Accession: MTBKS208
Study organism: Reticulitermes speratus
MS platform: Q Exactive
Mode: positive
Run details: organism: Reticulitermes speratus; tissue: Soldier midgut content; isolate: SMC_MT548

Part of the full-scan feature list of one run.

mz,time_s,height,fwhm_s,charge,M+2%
860.512,2082,8.9e4,19,1,108
896.512,2082,7.6e4,10,-,-
605.552,2082,6.9e4,10,-,-
987.548,2082,5.9e4,12,-,-
728.604,2082,5.8e4,14,-,-
779.560,2082,5.7e4,19,-,-
791.055,2082,5.7e4,10,-,-
282.279,2082,5.7e4,19,-,-
515.179,2082,5.5e4,21,-,-
696.438,2082,5.4e4,18,-,-
507.475,2082,4.5e4,8,-,-
304.191,2082,4.4e4,51,-,-
813.550,2082,4.3e4,15,-,-
476.307,2082,4.3e4,39,-,-
523.449,2082,4.2e4,8,-,-
304.176,2082,3.7e4,33,-,-
262.165,2082,3.3e4,46,-,-
227.200,2082,3.3e4,25,-,-
653.455,2082,3.2e4,19,-,-
241.122,2082,2.7e4,33,-,-
237.112,2082,2.3e4,19,-,-
783.070,2084,1.0e5,8,-,-
898.468,2084,9.4e4,12,-,-
840.526,2084,8.4e4,17,-,-
883.517,2084,8.2e4,8,-,-
856.501,2084,7.5e4,19,-,-
750.588,2084,6.2e4,17,-,-
759.580,2084,4.2e4,10,-,-
842.526,2084,3.6e4,8,-,-
307.256,2084,3.4e4,183,-,-
960.595,2084,3.1e4,13,-,-
255.232,2084,2.3e4,39,-,-
304.230,2086,9.3e4,73,-,-
760.808,2086,7.3e4,15,-,-
934.516,2086,5.4e4,10,-,-
632.525,2086,5.2e4,21,-,-
702.538,2086,4.7e4,23,-,-
697.228,2086,3.7e4,16,-,-
349.997,2086,3.6e4,17,-,-
401.764,2086,3.4e4,19,-,-
249.155,2086,3.4e4,29,-,-
343.284,2086,3.3e4,84,-,-
457.272,2086,3.3e4,23,-,-
357.927,2086,2.4e4,41,-,-
550.218,2089,1.2e5,11,1,-
681.254,2089,4.0e4,37,-,-
753.524,2089,3.9e4,9,-,-
929.508,2089,3.6e4,12,-,-
249.185,2089,3.2e4,51,-,-
333.974,2089,2.3e4,27,-,-
700.527,2090,7.1e4,9,-,-
304.234,2090,5.3e4,35,-,-
244.191,2090,3.0e4,23,-,-
788.505,2093,5.9e4,8,-,-
703.575,2095,8.8e4,27,-,-
772.524,2095,6.3e4,10,-,-
222.170,2095,3.2e4,74,-,-
803.564,2097,9.2e4,19,2,-
379.249,2097,6.9e4,45,-,-
499.205,2097,5.6e4,71,-,-
251.128,2097,4.4e4,13,-,-
520.509,2099,1.1e5,13,-,-
910.538,2099,1.1e5,10,-,-
468.305,2099,1.0e5,17,-,-
689.560,2099,9.2e4,8,-,-
922.530,2099,9.0e4,9,-,-
938.543,2099,8.9e4,19,1,-
839.570,2099,8.8e4,13,-,-
335.222,2099,5.1e4,19,-,-
251.185,2099,5.1e4,36,-,-
321.206,2099,3.4e4,57,-,-
786.851,2101,1.2e5,9,-,-
902.572,2101,1.0e5,10,-,-
942.563,2101,9.4e4,10,-,-
304.266,2101,8.2e4,24,-,-
357.236,2101,7.9e4,25,-,-
785.088,2101,6.4e4,8,-,-
284.295,2101,5.4e4,19,-,-
304.194,2101,4.5e4,15,-,-
345.131,2101,4.0e4,30,-,-
236.113,2101,2.3e4,41,-,-
928.541,2103,9.4e4,12,-,-
436.179,2103,8.7e4,32,-,-
954.515,2103,8.2e4,17,-,-
747.572,2103,7.8e4,15,-,-
533.843,2103,7.5e4,17,-,-
634.518,2103,7.0e4,13,-,-
960.532,2103,6.5e4,13,-,-
239.128,2103,4.3e4,48,-,-
477.224,2103,4.2e4,51,-,-
687.202,2103,3.9e4,26,-,-
330.009,2103,3.6e4,38,-,-
696.651,2106,9.5e4,15,-,-
728.604,2106,8.3e4,15,-,-
868.543,2106,6.7e4,19,-,-
702.540,2106,6.3e4,26,-,-
688.529,2106,5.6e4,32,-,-
531.441,2106,5.0e4,55,-,-
562.519,2107,1.1e5,11,-,-
748.527,2107,8.2e4,9,-,-
628.494,2107,4.0e4,13,-,-
428.382,2110,3.7e4,17,-,-
316.002,2110,3.4e4,19,-,-
348.071,2110,3.2e4,17,-,-
527.504,2112,1.0e5,8,-,-
325.178,2112,9.7e4,752,-,-
490.426,2112,9.2e4,13,-,-
583.513,2112,8.0e4,11,-,-
832.583,2112,7.9e4,13,-,-
526.431,2112,6.6e4,13,-,-
846.661,2112,6.2e4,8,-,-
549.485,2112,4.9e4,11,-,-
457.271,2112,3.7e4,17,-,-
290.913,2112,3.5e4,17,-,-
304.176,2112,3.2e4,19,-,-
246.170,2112,2.9e4,15,-,-
824.475,2114,9.8e4,15,-,-
578.523,2114,8.6e4,8,-,-
578.492,2114,6.9e4,11,-,-
774.461,2114,6.8e4,13,-,-
846.465,2114,6.3e4,11,-,-
306.264,2114,3.4e4,11,-,-
227.201,2114,2.7e4,8,-,-
597.429,2116,1.2e5,11,-,-
817.458,2116,8.6e4,8,-,-
623.523,2116,7.8e4,15,-,-
618.567,2116,7.2e4,13,-,-
899.494,2116,5.6e4,13,-,-
712.290,2116,4.5e4,8,-,-
758.611,2116,4.4e4,11,-,-
335.033,2116,3.2e4,17,-,-
872.545,2116,3.0e4,11,-,-
223.064,2116,2.9e4,119,-,-
307.256,2116,2.7e4,17,-,-
258.899,2116,2.7e4,15,-,-
639.496,2118,9.1e4,12,-,-
916.570,2118,4.9e4,13,-,-
559.470,2118,4.7e4,11,-,-
681.255,2118,4.4e4,11,-,-
260.153,2118,4.4e4,99,-,-
304.234,2118,4.2e4,21,-,-
908.622,2118,4.2e4,8,-,-
685.565,2118,3.9e4,15,-,-
364.986,2118,3.9e4,11,-,-
436.342,2118,3.0e4,10,-,-
733.621,2120,1.2e5,26,1,-
750.542,2120,1.2e5,11,1,-
534.489,2120,1.1e5,11,1,-
767.604,2120,4.8e4,10,-,-
321.247,2120,4.5e4,61,-,-
288.922,2120,3.9e4,17,-,-
242.925,2120,3.7e4,15,-,-
475.130,2120,3.4e4,10,-,-
269.063,2120,3.1e4,8,-,-
318.228,2120,2.9e4,12,-,-
394.353,2120,2.6e4,15,-,-
304.304,2123,3.7e4,38,-,-
328.011,2123,2.6e4,12,-,-
499.509,2124,1.0e5,15,-,-
371.316,2124,5.5e4,60,-,-
632.527,2127,8.9e4,7,-,-
747.628,2127,5.8e4,35,-,-
283.225,2127,4.0e4,13,-,-
872.481,2129,1.1e5,17,-,-
279.093,2129,1.1e5,68,-,-
490.318,2129,1.1e5,9,-,-
860.524,2129,1.1e5,13,-,-
304.267,2129,9.3e4,338,-,-
707.488,2129,8.5e4,15,-,-
864.503,2129,6.9e4,16,-,-
886.490,2129,6.4e4,15,-,-
697.228,2129,6.4e4,16,-,-
570.510,2129,5.3e4,26,-,-
251.164,2129,3.6e4,30,-,-
395.277,2129,3.5e4,30,-,-
515.179,2131,1.0e5,15,-,-
874.576,2131,1.0e5,9,-,-
880.479,2131,9.7e4,11,-,-
903.528,2131,9.5e4,13,-,-
253.180,2131,9.1e4,40,-,-
679.336,2131,8.8e4,19,-,-
423.777,2131,8.4e4,22,-,-
941.484,2131,8.4e4,11,-,-
832.531,2131,8.2e4,13,-,-
357.236,2131,7.1e4,13,-,-
934.450,2131,7.1e4,19,-,-
433.215,2131,6.9e4,13,-,-
659.272,2131,6.1e4,16,-,-
305.215,2131,5.6e4,22,-,-
343.164,2131,5.6e4,17,-,-
591.439,2131,4.3e4,30,-,-
420.319,2131,4.3e4,37,-,-
578.491,2133,1.2e5,13,-,-
857.521,2133,1.1e5,15,-,-
603.513,2133,1.1e5,16,-,-
533.341,2133,1.0e5,20,-,-
904.419,2133,7.5e4,11,-,-
379.249,2133,7.2e4,17,-,-
224.186,2133,7.0e4,105,-,-
740.467,2133,4.7e4,24,-,-
222.112,2133,3.4e4,38,-,-
270.279,2133,3.0e4,56,-,-
262.165,2133,2.6e4,76,-,-
355.106,2136,1.1e5,120,-,-
856.505,2136,1.0e5,15,-,-
888.452,2136,8.1e4,15,-,-
241.204,2136,7.9e4,20,-,-
763.603,2136,6.4e4,23,-,-
265.138,2136,6.3e4,54,-,-
706.539,2138,9.0e4,22,1,-
722.629,2138,6.7e4,11,1,-
872.543,2138,4.4e4,62,-,-
242.035,2138,4.0e4,94,-,-
550.218,2138,3.0e4,77,-,-
241.216,2138,2.7e4,70,-,-
552.535,2140,1.1e5,19,1,-
620.502,2140,8.0e4,13,-,-
575.491,2140,3.7e4,11,-,-
320.207,2140,2.4e4,64,-,-
629.455,2142,1.1e5,21,1,-
604.527,2142,7.1e4,9,-,-
613.481,2142,4.1e4,17,-,-
874.488,2142,3.5e4,10,-,-
555.354,2142,2.5e4,66,-,-
590.492,2144,4.5e4,17,-,-
816.576,2144,3.0e4,36,-,-
512.331,2144,2.6e4,15,-,-
729.562,2144,2.5e4,24,-,-
571.463,2144,2.4e4,13,-,-
574.519,2146,8.6e4,14,1,-
675.580,2146,3.9e4,20,-,-
798.593,2146,3.0e4,17,-,-
579.440,2146,2.8e4,12,-,-
687.583,2149,1.2e5,21,1,-
848.272,2149,5.0e4,13,-,-
851.602,2149,4.6e4,11,-,-
868.629,2149,3.7e4,8,-,-
613.414,2149,3.0e4,8,-,-
658.541,2151,1.2e5,10,1,-
679.470,2151,9.8e4,14,-,-
795.578,2151,8.2e4,14,-,-
546.525,2151,6.0e4,10,-,-
709.563,2151,3.2e4,30,-,-
281.100,2151,2.9e4,48,-,-
515.413,2152,1.0e5,10,-,-
537.395,2152,9.0e4,10,1,-
792.492,2152,5.2e4,21,1,-
776.518,2152,4.2e4,14,-,-
720.590,2152,3.4e4,10,-,-
380.017,2152,3.3e4,66,-,-
601.481,2152,2.6e4,19,-,-
590.515,2155,3.3e4,14,-,-
335.222,2155,3.2e4,28,-,-
761.222,2155,3.2e4,84,-,-
726.625,2155,3.0e4,10,-,-
611.445,2155,3.0e4,21,-,-
428.382,2155,2.8e4,127,-,-
388.857,2155,2.5e4,84,-,-
603.510,2155,2.2e4,10,-,-
596.526,2157,8.5e4,14,1,-
617.455,2157,6.5e4,18,1,-
714.544,2157,6.1e4,10,1,-
318.228,2157,3.8e4,27,-,-
718.594,2157,3.6e4,16,-,-
452.322,2157,3.1e4,57,-,-
457.272,2157,2.7e4,63,-,-
686.557,2159,9.0e4,18,-,-
236.908,2159,4.7e4,396,-,-
808.526,2159,3.9e4,12,-,-
691.513,2159,3.8e4,16,-,-
708.489,2159,3.0e4,16,-,-
574.903,2161,2.5e4,16,-,-
336.843,2161,2.3e4,68,-,-
604.528,2162,8.3e4,9,-,-
564.535,2162,5.5e4,13,1,-
531.477,2162,5.3e4,8,-,-
818.636,2162,3.6e4,9,-,-
553.459,2162,3.3e4,11,-,-
620.502,2164,7.7e4,11,1,-
548.500,2164,3.3e4,20,-,-
239.164,2164,3.0e4,64,-,-
304.306,2164,2.9e4,32,-,-
720.553,2164,2.8e4,20,-,-
839.566,2164,2.7e4,9,-,-
395.072,2164,2.7e4,47,-,-
804.576,2166,3.6e4,27,-,-
350.060,2166,2.5e4,29,-,-
682.488,2166,2.4e4,10,-,-
379.098,2168,3.4e4,87,-,-
361.913,2168,3.0e4,25,-,-
338.009,2168,2.7e4,73,-,-
602.491,2170,1.0e5,12,1,-
586.517,2170,8.9e4,10,1,-
579.439,2170,5.1e4,16,-,-
838.639,2170,2.8e4,48,1,-
930.720,2172,7.8e4,12,1,-
220.935,2172,6.4e4,93,-,-
470.493,2172,5.8e4,12,-,-
1148.328,2172,4.9e4,8,-,-
1147.328,2172,4.2e4,8,-,-
716.559,2172,3.8e4,10,-,-
951.648,2172,3.5e4,14,-,-
563.465,2172,2.8e4,12,-,-
238.015,2172,2.4e4,58,-,-
632.583,2172,2.3e4,10,-,-
453.466,2174,4.1e4,8,-,-
502.483,2174,3.6e4,10,-,-
794.610,2174,3.0e4,12,-,-
554.551,2174,2.7e4,20,-,-
684.578,2174,2.6e4,33,-,-
350.327,2174,2.4e4,39,-,-
596.525,2176,6.0e4,16,-,-
449.399,2178,8.5e4,12,-,-
792.492,2178,7.5e4,10,-,-
721.562,2178,6.0e4,18,1,-
776.518,2178,5.0e4,12,1,-
737.536,2178,3.4e4,16,-,-
643.470,2178,2.6e4,10,-,-
816.508,2178,2.6e4,10,-,-
808.467,2178,2.3e4,12,-,-
740.559,2178,2.3e4,16,-,-
762.482,2180,2.5e4,25,-,-
724.526,2182,8.3e4,24,1,-
740.500,2182,7.8e4,18,1,-
335.033,2182,3.1e4,97,-,-
274.873,2182,2.9e4,80,-,-
304.192,2182,2.8e4,18,-,-
770.606,2182,2.5e4,26,-,-
321.886,2182,2.3e4,23,-,-
717.591,2184,7.4e4,44,-,-
316.002,2184,3.5e4,53,-,-
330.966,2184,2.4e4,57,-,-
293.884,2186,3.4e4,58,-,-
821.555,2186,2.9e4,10,-,-
805.580,2186,2.7e4,30,-,-
589.481,2188,1.1e5,12,-,-
585.529,2188,1.1e5,10,-,-
916.740,2188,8.8e4,10,1,-
710.594,2188,8.2e4,25,1,-
304.263,2188,5.6e4,36,-,-
336.008,2188,2.5e4,59,-,-
607.458,2188,2.4e4,10,-,-
780.552,2190,7.4e4,14,1,-
548.504,2190,6.8e4,10,1,-
604.493,2190,6.3e4,12,-,-
569.433,2190,3.9e4,12,-,-
937.667,2190,3.8e4,14,-,-
784.584,2192,6.0e4,26,-,-
528.499,2192,5.6e4,10,-,-
625.423,2192,5.2e4,8,-,-
726.542,2192,3.8e4,16,-,-
584.561,2192,3.5e4,12,-,-
587.465,2192,3.4e4,8,-,-
834.579,2192,3.3e4,12,-,-
800.558,2194,3.9e4,20,-,-
224.128,2194,2.6e4,93,-,-
254.881,2194,2.6e4,34,-,-
335.222,2194,2.4e4,26,-,-
766.514,2196,1.0e5,9,-,-
731.523,2196,4.3e4,20,-,-
772.524,2196,3.7e4,9,-,-
781.620,2196,3.7e4,17,1,-
304.307,2196,3.5e4,51,-,-
372.883,2196,2.6e4,91,-,-
523.472,2196,2.3e4,10,-,-
788.498,2198,3.6e4,9,-,-
513.524,2198,3.2e4,8,-,-
422.290,2198,2.6e4,13,-,-
960.596,2198,2.3e4,14,-,-
770.570,2200,1.1e5,22,1,-
622.541,2200,4.1e4,28,-,-
794.606,2200,4.1e4,14,-,-
643.470,2200,3.7e4,13,-,-
548.540,2200,3.5e4,12,-,-
441.888,2200,2.4e4,14,-,-
596.562,2202,6.3e4,14,-,-
785.588,2202,3.6e4,25,-,-
274.939,2202,2.4e4,78,-,-
237.112,2202,2.3e4,70,-,-
588.533,2203,7.4e4,14,-,-
796.525,2203,5.5e4,16,1,-
294.867,2203,3.1e4,47,-,-
698.594,2203,2.8e4,16,-,-
635.465,2206,1.2e5,10,-,-
614.484,2206,9.9e4,14,-,-
922.684,2206,6.0e4,8,-,-
266.938,2206,2.7e4,27,-,-
432.280,2206,2.6e4,40,-,-
612.556,2206,2.6e4,10,-,-
634.518,2206,2.6e4,12,-,-
872.573,2208,1.2e5,11,1,-
910.526,2208,8.0e4,11,-,-
908.572,2208,6.9e4,11,-,-
926.498,2208,6.6e4,11,-,-
285.242,2208,4.2e4,14,-,-
500.468,2208,3.7e4,10,-,-
835.572,2208,3.6e4,20,-,-
431.238,2208,3.0e4,46,-,-
344.228,2208,2.4e4,18,-,-
236.113,2208,2.3e4,63,-,-
